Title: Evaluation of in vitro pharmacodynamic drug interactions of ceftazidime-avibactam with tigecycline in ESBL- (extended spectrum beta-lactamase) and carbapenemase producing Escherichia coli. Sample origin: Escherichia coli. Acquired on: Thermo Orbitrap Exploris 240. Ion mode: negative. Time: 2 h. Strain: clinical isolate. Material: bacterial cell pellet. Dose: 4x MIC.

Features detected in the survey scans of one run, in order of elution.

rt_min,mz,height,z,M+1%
7.67,217.0199,1.0e5,-,-
7.67,156.9311,8.5e4,-,-
7.68,174.8290,1.7e6,-,-
7.68,164.8363,8.8e5,-,-
7.68,174.8273,7.7e5,-,-
7.68,173.8314,4.1e5,-,-
7.68,119.0729,3.9e5,-,-
7.68,158.8469,2.2e5,-,-
7.68,235.9738,1.7e5,-,-
7.68,161.9030,1.7e5,-,-
7.68,136.8633,1.5e5,-,-
7.69,257.8193,7.5e5,-,-
7.69,180.0879,1.7e5,-,-
7.69,169.8316,1.5e5,-,-
7.69,219.8455,1.4e5,-,-
7.69,221.8425,1.1e5,-,-
7.69,189.8615,1.0e5,-,-
7.69,261.8924,6.8e4,-,-
7.70,217.0031,1.0e6,1,8
7.70,134.8950,8.8e5,-,-
7.70,255.8222,7.5e5,-,-
7.70,186.9248,4.6e5,-,-
7.70,259.8162,2.3e5,-,-
7.70,203.0232,2.1e5,-,-
7.70,146.0460,6.3e4,-,-
7.71,141.0171,1.1e6,1,5
7.71,179.9557,2.6e5,-,-
7.71,136.8634,2.0e5,-,-
7.71,123.9022,8.3e4,-,-
7.71,240.9697,6.5e4,-,-
7.72,159.9056,1.7e6,1,8
7.72,171.8343,4.3e5,-,-
7.72,202.0264,1.8e5,1,20
7.72,206.9746,1.6e5,-,-
7.72,234.9759,1.1e5,-,-
7.72,119.9471,7.2e4,-,-
7.73,156.9910,2.9e5,-,-
7.73,181.9529,1.2e5,-,-
7.73,180.8598,7.8e4,-,-
7.73,133.0522,7.6e4,-,-
7.73,182.9356,7.4e4,-,-
7.74,172.8425,9.1e4,-,-
7.74,202.0291,8.0e4,-,-
7.75,60.0173,2.3e6,-,-
7.75,132.8680,5.3e5,-,-
7.75,110.8994,1.9e5,-,-
7.75,170.8363,1.3e5,-,-
7.77,171.8344,2.6e5,-,-
7.77,133.0522,1.6e5,-,-
7.77,311.9122,1.3e5,-,-
7.78,336.8988,1.3e5,-,-
7.79,330.9192,7.2e5,1,26
7.79,312.9085,5.0e5,1,24
7.79,329.9229,1.6e5,-,-
7.80,258.9211,3.8e5,-,-
7.80,276.9317,3.4e5,-,-
7.80,275.9353,1.0e5,-,-
7.80,380.9060,7.1e4,-,-
7.81,117.0195,2.1e6,-,-
7.82,60.0174,1.2e6,-,-
7.82,198.9545,7.2e5,-,-
7.82,73.0296,3.8e5,-,-
7.87,128.0354,1.7e6,1,5
7.87,133.0522,3.8e5,-,-
7.87,187.0977,2.6e5,-,-
7.87,197.9581,1.9e5,-,-
7.88,60.0173,9.4e5,-,-
7.88,131.0351,2.4e5,1,7
7.88,112.9857,2.2e5,-,-
7.88,105.0194,1.5e5,-,-
7.88,159.0664,1.3e5,-,-
7.88,70.9461,1.2e5,-,-
7.88,112.9994,7.6e4,-,-
7.89,116.0354,2.7e5,1,12
7.89,173.0820,2.3e5,1,10
7.89,145.0508,2.1e5,-,-
7.89,72.9432,9.0e4,-,-
7.89,199.9540,8.0e4,1,24
7.89,102.0197,7.3e4,-,-
7.89,215.1289,7.1e4,-,-
7.90,88.0041,1.7e5,-,-
7.90,99.0088,1.0e5,-,-
7.90,142.0511,9.7e4,-,-
7.91,73.0295,5.8e5,1,3
7.91,75.0088,4.0e5,-,-
7.91,98.0248,1.0e5,-,-
7.93,132.8680,3.5e5,-,-
7.93,257.9249,1.0e5,-,-
7.94,60.0173,1.4e6,-,-
7.94,254.9387,1.1e5,-,-
7.94,147.0679,7.7e4,-,-
7.95,75.0088,4.1e5,-,-
7.95,151.0263,1.3e5,-,-
7.95,201.1133,8.8e4,-,-
7.95,119.0351,6.9e4,-,-
7.96,208.9347,1.1e6,-,-
7.96,92.9280,1.0e6,-,-
7.96,89.0245,1.0e6,-,-
7.96,164.8368,6.0e5,-,-
7.96,210.9317,4.7e5,-,-
7.96,129.8930,3.0e5,-,-
7.96,276.9779,2.8e5,-,-
7.96,286.9120,2.5e5,-,-
7.96,250.9816,2.1e5,-,-
7.96,278.9750,1.3e5,-,-
7.96,135.0760,9.1e4,-,-
7.96,252.9786,7.4e4,-,-
7.96,271.2279,6.6e4,-,-
7.96,269.2487,6.5e4,-,-
7.96,185.0505,6.4e4,-,-
7.97,94.9251,6.9e5,-,-
7.97,194.9059,2.5e5,-,-
7.97,300.9680,1.5e5,-,-
7.97,288.9089,1.1e5,-,-
7.97,122.0645,7.1e4,-,-
7.97,191.8583,6.5e4,-,-
7.98,162.8425,1.8e6,-,-
7.98,164.8397,1.6e6,-,-
7.98,159.9055,1.5e6,1,6
7.98,167.8345,8.6e5,-,-
7.98,166.8350,5.2e5,-,-
7.98,166.8365,4.1e5,-,-
7.98,136.8918,3.4e5,-,-
7.98,179.9557,2.2e5,-,-
7.98,181.9528,1.3e5,-,-
7.99,117.0195,2.1e6,-,-
7.99,134.8947,1.1e6,-,-
7.99,164.8362,9.9e5,-,-
7.99,186.9247,8.2e5,-,-
7.99,174.8273,6.3e5,1,18
7.99,134.8649,4.4e5,-,-
7.99,206.9745,2.7e5,-,-
7.99,192.9587,2.4e5,-,-
7.99,194.9557,1.3e5,-,-
7.99,90.0189,9.1e4,-,-
7.99,183.9270,7.9e4,-,-
7.99,85.9996,7.6e4,-,-
7.99,213.8798,7.3e4,-,-
7.99,74.0248,7.2e4,-,-
7.99,137.8919,6.3e4,-,-
8.00,255.8221,2.0e6,-,-
8.00,61.0181,1.8e6,-,-
8.00,174.8290,1.5e6,-,-
8.00,269.2123,3.1e5,1,20
8.00,110.8991,3.0e5,-,-
8.00,210.9464,2.3e5,-,-
8.00,219.8454,2.2e5,-,-
8.00,174.8396,1.9e5,-,-
8.00,221.8424,1.7e5,-,-
8.00,297.2435,1.6e5,1,30
8.00,256.8219,1.5e5,-,-
8.00,119.9471,1.3e5,-,-
8.00,135.8949,1.3e5,-,-
8.00,61.9872,1.2e5,-,-
8.00,129.0558,1.2e5,-,-
8.00,261.8133,1.0e5,-,-
8.00,186.1137,8.3e4,-,-
8.00,213.9508,7.1e4,-,-
8.00,102.0561,6.4e4,-,-
8.01,132.8680,7.7e5,-,-
8.01,83.0251,4.8e5,-,-
8.01,153.8687,4.2e5,-,-
8.01,134.8662,2.2e5,-,-
8.01,136.8633,2.0e5,-,-
8.01,132.9465,1.9e5,-,-
8.01,167.8368,1.5e5,-,-
8.01,169.8339,1.5e5,-,-
8.01,101.0245,1.4e5,-,-
8.01,87.0088,1.4e5,-,-
8.01,189.8582,1.3e5,-,-
8.01,123.9022,1.2e5,-,-
8.01,316.7229,9.6e4,-,-
8.01,105.9895,8.5e4,-,-
8.01,118.9696,8.4e4,-,-
8.01,198.8087,7.3e4,-,-
8.01,318.7199,6.8e4,-,-
8.02,116.9726,2.7e5,-,-
8.02,334.6944,6.9e4,-,-
8.02,135.9211,6.8e4,-,-
8.03,60.0173,2.2e6,-,-
8.03,201.0256,1.8e6,1,13
8.03,142.0203,1.3e5,-,-
8.03,172.9580,1.1e5,-,-
8.03,94.9654,8.2e4,-,-
8.04,221.0308,6.2e5,-,-
8.04,235.9737,2.8e5,-,-
8.04,218.0065,1.0e5,-,-
8.04,85.0295,9.8e4,-,-
8.05,61.9884,1.9e6,-,-
8.05,158.9948,1.8e5,-,-
8.05,157.0172,1.7e5,-,-
8.05,402.8333,9.6e4,-,-
8.05,227.2018,7.9e4,-,-
8.06,61.0181,1.9e6,-,-
8.06,304.8561,8.0e4,-,-
8.07,156.9863,4.7e5,-,-
8.07,156.9650,2.6e5,-,-
8.07,412.9574,1.6e5,-,-
8.07,404.8308,7.0e4,-,-
8.07,136.9417,6.6e4,-,-
